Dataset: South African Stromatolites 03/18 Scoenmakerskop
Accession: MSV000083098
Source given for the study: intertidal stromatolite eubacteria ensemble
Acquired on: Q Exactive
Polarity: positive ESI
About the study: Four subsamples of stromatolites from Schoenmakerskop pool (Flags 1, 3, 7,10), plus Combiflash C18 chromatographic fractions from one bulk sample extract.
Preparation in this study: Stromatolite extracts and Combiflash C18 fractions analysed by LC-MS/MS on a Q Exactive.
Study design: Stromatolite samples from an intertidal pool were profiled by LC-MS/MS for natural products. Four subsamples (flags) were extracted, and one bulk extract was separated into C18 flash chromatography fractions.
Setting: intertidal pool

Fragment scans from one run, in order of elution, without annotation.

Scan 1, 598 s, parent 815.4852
81.070 2
85.029 3
91.039 4
91.903 3
93.070 2
95.085 4
97.029 2
115.040 2
119.124 2
259.080 2
299.074 2
339.287 2
493.278 10
495.295 18
515.839 2
529.319 2
747.503 100
769.481 2

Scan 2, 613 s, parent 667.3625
83.941 6
91.905 13
118.972 12
129.069 6
129.080 6
229.180 7
288.026 7
299.286 7
312.297 10
397.019 7
667.367 100

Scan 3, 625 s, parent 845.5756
85.029 6
98.025 5
141.967 6
160.051 6
177.919 5
379.097 6
521.309 13
549.336 18
709.459 6
845.576 100

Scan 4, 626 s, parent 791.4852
88.956 3
91.039 3
91.906 3
282.708 3
375.177 3
469.278 17
495.294 9
723.375 6
723.502 100

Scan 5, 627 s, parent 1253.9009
83.086 2
85.029 2
91.039 1
91.904 2
97.028 2
127.039 1
211.206 2
243.084 2
285.243 1
313.181 4
373.447 1
469.278 16
495.292 10
553.390 5
723.502 100

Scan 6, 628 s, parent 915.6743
75.008 3
126.886 4
186.929 4
477.280 4
797.614 35
857.635 28
915.675 100

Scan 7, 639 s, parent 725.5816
427.330 24
443.325 22
707.634 1
725.581 100

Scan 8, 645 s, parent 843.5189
85.029 2
85.101 2
95.086 3
97.029 2
243.084 2
259.080 1
299.072 2
313.275 2
323.198 1
339.100 1
497.309 20
519.296 8
536.566 1
543.483 1
559.289 2
566.299 1
775.534 100
797.520 2

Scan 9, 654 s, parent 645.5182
359.267 34
373.283 18
387.299 11
645.518 100

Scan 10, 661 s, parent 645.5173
145.886 2
294.790 2
359.267 28
373.283 20
385.755 2
387.299 3
645.518 100

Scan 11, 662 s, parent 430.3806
90.977 5
150.867 4
150.936 4
164.083 33
165.091 76
205.124 9
228.096 5
234.034 4
255.948 5
426.794 4
430.381 100

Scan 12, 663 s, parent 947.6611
91.905 13
119.050 6
317.306 8
335.832 7
365.692 8
473.769 7
678.385 7
765.620 16
911.678 100
947.670 89

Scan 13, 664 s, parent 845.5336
81.070 4
112.081 4
239.300 4
299.072 5
495.295 21
523.324 11
543.648 4
570.475 4
681.827 4
777.548 100

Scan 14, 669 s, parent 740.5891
168.142 4
186.224 3
257.272 3
369.244 3
382.996 3
401.315 15
402.319 10
440.206 4
443.325 7
444.328 17
704.616 92
740.589 100

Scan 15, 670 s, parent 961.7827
91.906 13
249.265 4
298.011 5
360.885 6
417.670 5
843.722 100
961.785 81

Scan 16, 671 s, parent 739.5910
76.075 1
91.901 1
103.961 1
401.314 14
403.269 1
441.348 3
443.324 34
637.251 2
739.596 100

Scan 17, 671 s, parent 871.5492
85.028 3
259.079 3
446.783 3
479.363 3
521.307 10
523.328 15
553.577 4
576.916 3
803.564 100

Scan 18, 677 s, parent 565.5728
91.904 2
281.296 30
281.327 2
282.279 100
299.306 22
309.327 33
310.311 98
327.337 20
547.557 2

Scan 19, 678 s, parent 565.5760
281.295 33
282.279 95
299.306 23
309.327 32
310.311 100
327.337 24
497.038 1
520.094 1
547.556 1

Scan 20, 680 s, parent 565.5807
91.904 2
184.208 1
230.957 1
281.295 27
282.279 100
299.306 20
309.326 26
310.311 100
313.327 1
327.337 22

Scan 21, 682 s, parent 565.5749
91.905 2
95.086 1
169.825 1
212.836 1
270.794 1
281.295 30
282.280 100
299.306 21
309.327 28
310.311 96
327.337 23
516.228 1

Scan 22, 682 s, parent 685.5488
290.298 1
358.704 1
385.283 23
387.299 36
399.300 2
413.316 2
685.550 100

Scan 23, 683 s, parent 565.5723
281.295 31
282.279 100
288.812 1
297.017 1
299.306 22
309.327 29
310.311 99
327.337 25
547.552 2

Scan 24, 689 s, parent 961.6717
174.226 6
256.079 6
275.837 6
303.896 6
779.635 19
831.570 7
925.697 100
961.663 78

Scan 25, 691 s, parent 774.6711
91.904 1
154.095 2
170.091 1
224.138 5
276.168 2
294.180 3
464.382 16
516.419 2
534.426 12
774.670 100

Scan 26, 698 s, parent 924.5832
108.018 13
109.101 4
144.065 4
150.053 5
180.063 4
242.063 11
284.110 6
431.654 4
473.820 5
564.352 11
589.116 4
642.326 16
773.549 7
901.049 5
924.586 100

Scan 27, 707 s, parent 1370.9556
327.080 5
383.141 17
439.204 47
440.209 12
495.266 100
495.339 5
496.270 23
497.270 5
551.330 56
552.331 9
553.333 4
607.392 51
608.395 16
609.399 5
663.455 72
664.456 24
665.461 8
708.516 6

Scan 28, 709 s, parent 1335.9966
91.906 1
373.283 19
387.299 24
673.550 100

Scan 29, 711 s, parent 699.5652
119.842 1
212.889 1
399.298 16
401.314 34
413.315 3
426.326 2
512.608 2
559.497 1
699.565 100

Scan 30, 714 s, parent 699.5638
183.074 2
385.283 3
399.298 31
401.314 11
413.318 6
654.479 3
688.306 3
699.566 100

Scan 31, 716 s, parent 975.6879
527.266 2
555.065 1
647.595 2
707.491 2
793.652 27
939.711 100
975.688 83

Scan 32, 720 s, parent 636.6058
81.070 3
83.086 2
91.902 1
95.085 2
97.101 4
111.117 1
135.117 2
251.236 1
268.264 8
294.316 12
337.322 13
338.309 2
561.577 2
568.468 100
579.582 2
587.553 15
605.563 21
618.595 3

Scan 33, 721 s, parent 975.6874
568.472 1
647.599 2
793.653 21
871.183 1
939.711 100
975.687 74

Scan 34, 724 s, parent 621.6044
81.070 6
83.086 2
95.086 4
95.918 2
97.101 4
109.101 4
111.117 2
112.076 5
123.117 3
294.316 81
295.301 3
336.326 27
353.353 3
603.583 100

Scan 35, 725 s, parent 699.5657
82.963 1
83.969 1
91.904 1
201.046 1
348.932 1
373.282 1
387.299 50
399.299 16
413.313 1
461.766 1
568.014 1
672.537 1
699.566 100

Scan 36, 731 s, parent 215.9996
75.933 2
87.977 100
101.893 2
111.117 3
121.102 3
123.081 3
165.172 2
173.989 68
175.034 4
212.831 2

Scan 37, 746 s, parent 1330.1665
81.070 1
91.905 2
95.086 1
97.076 2
109.102 1
115.087 100
141.066 3
149.132 1
319.311 3
323.306 2
347.307 10
365.317 66
369.374 1
383.328 11
633.572 1
665.583 7
687.901 2
1293.524 1

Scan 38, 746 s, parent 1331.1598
95.085 3
115.087 100
116.090 6
141.066 5
159.854 2
347.308 7
348.309 3
350.745 2
365.316 56
366.320 20
383.329 9
384.332 3
500.962 2
665.580 6
666.585 4
787.592 2
925.526 2
1329.570 3

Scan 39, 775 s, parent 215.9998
87.977 100
121.102 3
123.080 5
123.909 2
173.989 62
175.035 4

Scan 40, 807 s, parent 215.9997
87.977 100
123.081 5
173.989 64
175.034 7

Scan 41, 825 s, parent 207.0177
84.946 1
102.956 1
115.964 100
116.972 6
133.975 35
138.980 2
142.975 1
148.087 1
153.960 1
155.975 2
156.991 9
165.114 2
165.991 8
184.002 14
207.018 2
